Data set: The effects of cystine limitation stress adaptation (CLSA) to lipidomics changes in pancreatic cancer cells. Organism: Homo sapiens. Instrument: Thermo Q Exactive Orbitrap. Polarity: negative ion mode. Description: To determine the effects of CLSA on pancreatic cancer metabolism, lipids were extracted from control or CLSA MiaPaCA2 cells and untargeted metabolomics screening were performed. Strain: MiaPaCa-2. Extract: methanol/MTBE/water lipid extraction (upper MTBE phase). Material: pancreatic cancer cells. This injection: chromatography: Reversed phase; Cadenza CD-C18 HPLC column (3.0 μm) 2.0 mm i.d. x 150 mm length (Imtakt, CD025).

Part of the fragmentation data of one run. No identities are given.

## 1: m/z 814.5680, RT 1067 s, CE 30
69.0441:0.12
168.0439:0.04
253.2176:0.22
267.2330:0.73
279.2331:1.00
293.2491:0.16
305.2485:0.10
329.2493:0.12

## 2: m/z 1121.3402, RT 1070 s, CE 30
92.9324:0.93
95.8835:0.80
107.8811:0.78
112.9526:0.76
122.0291:0.80
166.0366:0.85
174.9997:0.84
211.7633:0.83
227.8363:0.93
269.3033:0.79
469.1979:0.89
482.9552:0.85
515.2449:0.95
566.3893:0.91
602.2788:0.92
626.4993:0.90
630.2640:0.85
634.4494:0.85
666.0287:1.00
711.6276:0.90

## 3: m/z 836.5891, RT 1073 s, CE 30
78.9594:0.06
85.9806:0.04
152.9969:0.08
230.9605:0.04
241.0130:0.05
257.2396:0.05
303.2334:1.00
329.2483:0.05
423.2075:0.04
490.3310:0.06
682.2642:0.05
802.5103:0.05

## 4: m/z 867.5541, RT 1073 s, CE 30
61.9883:1.00
78.9593:0.05
220.1477:0.05
241.0121:0.18
283.2429:0.06
327.2332:0.15
377.2471:0.22
417.6971:0.04
557.3113:0.05
569.6627:0.05

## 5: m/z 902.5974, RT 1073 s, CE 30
78.9594:0.11
96.9610:0.09
96.9706:0.12
111.8818:0.07
115.8633:0.06
168.0442:0.17
187.2341:0.08
233.1472:0.07
279.2336:0.08
283.2433:0.13
303.2337:0.18
305.2491:0.41
307.2643:1.00
327.2340:0.14
329.2490:0.33
343.3896:0.07
471.5441:0.08
488.7968:0.07
540.0421:0.09
625.4214:0.08

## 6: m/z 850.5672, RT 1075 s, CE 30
168.0440:0.11
224.0698:0.09
229.1965:0.07
255.2332:1.00
256.2368:0.04
283.2434:0.37
327.2334:0.57
480.3100:0.09

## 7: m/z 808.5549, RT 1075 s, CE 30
78.9594:0.12
152.9969:0.21
203.1807:0.04
224.0695:0.06
253.2171:0.05
255.2331:0.12
257.2278:0.26
281.2492:0.21
301.2175:1.00
303.2330:0.13
446.3049:0.11
464.3162:0.23

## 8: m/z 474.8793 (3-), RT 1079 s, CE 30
110.2514:0.78
117.5991:0.74
159.1970:0.75
188.3991:0.86
190.1091:0.81
201.4176:0.91
206.5021:0.79
280.3865:0.84
454.0544:0.85
605.2933:0.88
619.4898:0.80
790.5129:0.86
1073.7161:0.92
1144.7068:1.00

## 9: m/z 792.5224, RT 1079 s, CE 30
61.9882:0.05
67.0356:0.05
78.9593:0.09
106.9627:0.05
125.0825:0.05
253.2181:0.06
255.2327:0.08
263.8869:0.06
281.2485:0.21
291.9981:0.06
303.2326:0.20
336.2942:0.05
377.2466:1.00
395.2570:0.12
486.4077:0.05
495.4613:0.06
530.6917:0.05
556.0745:0.05

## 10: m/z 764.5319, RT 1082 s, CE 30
140.0128:0.11
253.2176:0.07
279.2331:1.00
303.2335:0.07
305.2490:0.68

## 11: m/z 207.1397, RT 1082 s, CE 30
118.9940:0.09
162.9838:0.41
163.0048:0.06
166.9934:0.04
186.9996:0.06
207.1396:1.00

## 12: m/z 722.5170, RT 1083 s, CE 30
51.9968:0.05
63.0827:0.04
90.0322:0.06
141.1534:0.06
180.9307:0.06
259.2428:0.09
303.2332:1.00
304.2373:0.13
329.2484:0.42
352.9405:0.05
410.2687:0.08
436.2840:0.08
678.0683:0.05

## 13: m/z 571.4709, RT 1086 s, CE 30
61.9882:1.00

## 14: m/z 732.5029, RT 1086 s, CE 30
59.0137:0.08
60.0230:0.05
78.9594:0.37
140.0127:0.19
152.9969:0.53
173.1721:0.05
190.2172:0.05
196.0390:0.05
225.2230:0.06
229.1961:0.08
233.9713:0.06
253.2180:0.39
255.2333:1.00
283.2430:0.65
327.2338:0.60
391.2256:0.11
404.2573:0.30
409.2375:0.07
422.2673:0.62
543.1907:0.05
665.7106:0.06
728.0054:0.06

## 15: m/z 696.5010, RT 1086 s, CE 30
259.2433:0.05
303.2334:1.00
410.2681:0.14

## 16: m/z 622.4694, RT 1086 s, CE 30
68.9958:0.13
100.9689:0.07
112.9867:1.00
180.1516:0.07
228.9077:0.09
327.3476:0.08
345.7011:0.08
496.4140:0.08
519.1426:0.07
588.3596:0.08

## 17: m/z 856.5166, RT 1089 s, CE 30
140.0126:0.08
196.0389:0.04
281.2488:1.00
283.2432:0.25
303.2333:0.05
327.2335:0.42

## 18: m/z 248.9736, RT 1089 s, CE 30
112.9867:0.01
248.9735:1.00

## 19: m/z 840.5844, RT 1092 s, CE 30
168.0440:0.04
267.2331:1.00
279.2333:0.18
281.2486:0.05
293.2490:0.09
305.2491:1.00
329.2493:0.14
331.2645:0.11

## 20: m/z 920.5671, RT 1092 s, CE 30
112.9867:1.00

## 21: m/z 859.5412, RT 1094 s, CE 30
78.9594:0.20
96.9706:0.05
152.9968:0.35
223.0017:0.22
241.0124:0.79
255.2333:0.88
256.2369:0.04
259.0226:0.09
279.2332:0.17
281.2489:0.17
297.0379:0.11
305.2490:1.00
306.2523:0.06
391.2260:0.18
553.2795:0.16
571.2889:0.04
603.2946:0.05
859.5402:0.15

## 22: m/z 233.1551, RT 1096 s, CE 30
83.0507:0.02
233.1551:1.00

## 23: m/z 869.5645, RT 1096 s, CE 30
61.9882:0.34
78.9595:0.13
112.9867:0.07
223.0018:0.05
241.0124:0.54
303.2335:1.00
304.2371:0.04
403.2620:0.66
565.3152:0.13
869.5589:0.17

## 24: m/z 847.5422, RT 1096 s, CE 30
78.9594:0.21
112.9867:0.04
119.9295:0.05
152.9966:0.32
223.0019:0.32
241.0123:1.00
253.2174:0.28
259.0228:0.05
267.2330:0.85
281.2488:0.94
295.2646:0.38
297.0383:0.18
403.2263:0.04
417.2420:0.22
431.2576:0.14
579.2954:0.16
719.0020:0.04
847.5416:0.24

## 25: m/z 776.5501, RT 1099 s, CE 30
168.0439:0.08
227.2022:1.00
228.2054:0.74
229.2079:0.14
253.2176:0.11
254.2210:0.08
255.2342:0.11
256.2372:0.10
281.2488:0.67
282.2522:0.68
283.2553:0.24

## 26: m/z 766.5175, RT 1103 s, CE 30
78.9594:0.04
168.0440:0.09
224.0700:0.08
255.2332:0.65
259.2428:0.10
303.2333:1.00

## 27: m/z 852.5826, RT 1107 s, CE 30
168.0439:0.08
224.0697:0.05
255.2332:0.68
281.2488:0.13
285.2590:0.08
303.2332:0.19
329.2489:1.00
330.2524:0.05
480.3103:0.05

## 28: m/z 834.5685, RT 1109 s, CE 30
78.9594:0.10
152.9967:0.10
168.0439:0.05
229.1963:0.12
241.0118:0.04
279.2329:0.05
283.2433:0.54
283.2643:0.10
327.2334:1.00
446.3052:0.13
464.3157:0.43

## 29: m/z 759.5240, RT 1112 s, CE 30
152.9967:0.12
171.0073:0.04
253.2179:0.12
267.2330:0.63
281.2488:1.00
295.2648:0.13

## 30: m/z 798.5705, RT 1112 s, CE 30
82.1026:0.04
85.9195:0.04
89.0695:0.05
199.0853:0.05
227.8042:0.07
260.7849:0.05
279.2334:0.05
286.7399:0.05
290.2117:0.05
303.2332:1.00
319.7253:0.05
445.4333:0.05
452.3161:0.11
522.6265:0.06

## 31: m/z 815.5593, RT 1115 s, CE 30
112.9867:1.00

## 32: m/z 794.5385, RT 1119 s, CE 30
78.9594:0.28
377.2467:1.00
395.2580:0.14

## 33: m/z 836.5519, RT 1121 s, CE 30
78.9594:0.35
152.9968:0.70
281.2488:1.00
283.2432:0.10
327.2335:0.19
331.2644:0.58
417.2421:0.13
435.2521:0.05
466.3308:0.05

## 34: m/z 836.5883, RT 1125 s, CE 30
59.0136:0.06
78.9594:0.23
152.9968:0.45
229.1968:0.12
249.1862:0.05
281.2488:0.59
283.2434:0.62
283.2643:0.08
284.2678:0.08
327.2334:1.00
328.2367:0.06
331.2645:0.29
377.2470:0.05
417.2418:0.06
448.3199:0.16
466.3308:0.54

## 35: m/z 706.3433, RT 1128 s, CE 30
57.9674:0.17
73.9728:0.18
78.9593:0.37
193.2098:0.15
227.7890:0.27
310.9778:0.19
377.2466:1.00
378.2500:0.84
396.2591:0.20
415.1091:0.17
492.2138:0.16

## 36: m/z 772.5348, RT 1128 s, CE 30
59.0136:0.15
78.9594:0.21
140.0129:0.23
149.1343:0.04
152.9968:0.14
196.0388:0.18
229.1962:0.14
265.2535:0.09
267.2329:0.12
269.2484:0.20
279.2334:0.08
281.2481:0.05
283.2433:0.78
327.2335:1.00
444.2889:0.25
462.2998:0.55

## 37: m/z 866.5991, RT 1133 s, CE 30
194.9810:0.07
255.2327:0.06
269.2489:0.64
295.2644:0.54
303.2330:0.52
329.2487:1.00
331.2650:0.06
341.1108:0.06
359.2955:0.28
448.8763:0.08
738.9349:0.06
840.9391:0.07

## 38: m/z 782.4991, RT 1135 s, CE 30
85.1111:0.05
140.0123:0.06
149.9113:0.05
178.9832:0.05
200.8394:0.04
253.2175:1.00
255.2343:0.04
256.2373:0.07
281.2487:0.96
321.6830:0.05
331.2658:0.06
362.3551:0.05
392.1936:0.05
394.9438:0.05
422.4655:0.05
486.8615:0.05
571.7618:0.05
573.2780:0.05
761.5227:0.05

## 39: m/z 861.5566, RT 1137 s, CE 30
78.9594:0.09
152.9968:0.16
223.0019:0.10
241.0123:0.42
281.2488:1.00
282.2523:0.04
297.0385:0.06
417.2417:0.13
579.2956:0.09
861.5562:0.09

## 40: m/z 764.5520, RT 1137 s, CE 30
140.0129:0.09
168.0443:0.04
196.0387:0.06
227.2023:0.13
241.2178:0.93
255.2333:1.00
259.2433:0.08
269.2488:0.11
281.2488:0.59
303.2333:0.72
329.2491:0.13

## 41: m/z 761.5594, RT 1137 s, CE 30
61.9883:1.00
251.2018:0.08
252.2053:0.04

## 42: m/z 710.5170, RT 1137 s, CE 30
259.2428:0.10
303.2333:1.00
406.2722:0.05
424.2839:0.17

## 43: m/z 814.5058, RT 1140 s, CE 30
59.0136:0.05
105.9040:0.04
112.9868:0.35
140.0128:0.09
176.2272:0.05
196.0393:0.05
229.1965:0.09
249.1859:0.07
279.2330:0.08
283.2435:0.63
291.2315:0.05
303.2332:0.19
304.2367:0.22
327.2333:1.00
328.2359:0.06
345.4293:0.05
397.0981:0.05
418.2740:0.26
436.2845:0.38
599.1392:0.04
700.7589:0.05
769.2664:0.05

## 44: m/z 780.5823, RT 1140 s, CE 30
255.2332:1.00
271.2272:0.08
482.3263:0.04

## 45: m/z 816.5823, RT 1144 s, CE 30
168.0439:0.07
253.2176:0.28
267.2330:1.00
269.2483:0.06
279.2332:0.06
281.2488:0.92
295.2644:0.13

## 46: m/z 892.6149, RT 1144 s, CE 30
168.0443:0.06
224.0697:0.05
285.2593:0.14
295.2644:0.77
329.2490:1.00
420.7936:0.04
520.3400:0.05

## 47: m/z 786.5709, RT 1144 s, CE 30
78.9594:0.20
152.9968:0.33
253.2176:0.48
277.2175:0.34
281.2487:1.00
417.2412:0.11
435.2517:0.08

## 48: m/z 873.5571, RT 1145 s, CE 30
78.9594:0.21
152.9967:0.41
167.1808:0.05
199.9785:0.05
203.8840:0.04
205.8239:0.05
223.0018:0.24
241.0125:0.96
255.2331:0.19
269.2486:0.94
297.0378:0.23
305.2489:1.00
319.2645:0.29
332.0147:0.05
339.7130:0.05
366.9329:0.05
391.2257:0.06
405.2420:0.22
485.4773:0.04
514.0297:0.05
567.2955:0.21
596.2961:0.05
632.0765:0.05
873.5570:0.11

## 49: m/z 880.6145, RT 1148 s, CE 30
168.0441:0.13
253.2176:1.00
279.2332:0.48
281.2491:0.39
305.2489:0.68
307.2650:0.37
331.2651:0.21
333.2802:0.20
359.2960:0.42

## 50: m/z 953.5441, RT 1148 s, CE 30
78.9593:0.18
152.9969:0.33
223.0017:0.26
241.0124:0.99
259.0225:0.14
259.2429:0.15
283.2644:0.94
284.2668:0.04
297.0381:0.17
303.2332:1.00
304.2356:0.04
419.2578:0.37
581.3098:0.33
599.3207:0.06
885.5552:0.76
886.5560:0.14

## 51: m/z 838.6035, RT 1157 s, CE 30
259.2430:0.10
303.2332:1.00
304.2367:0.05
329.2490:0.10
474.3358:0.04
492.3464:0.14
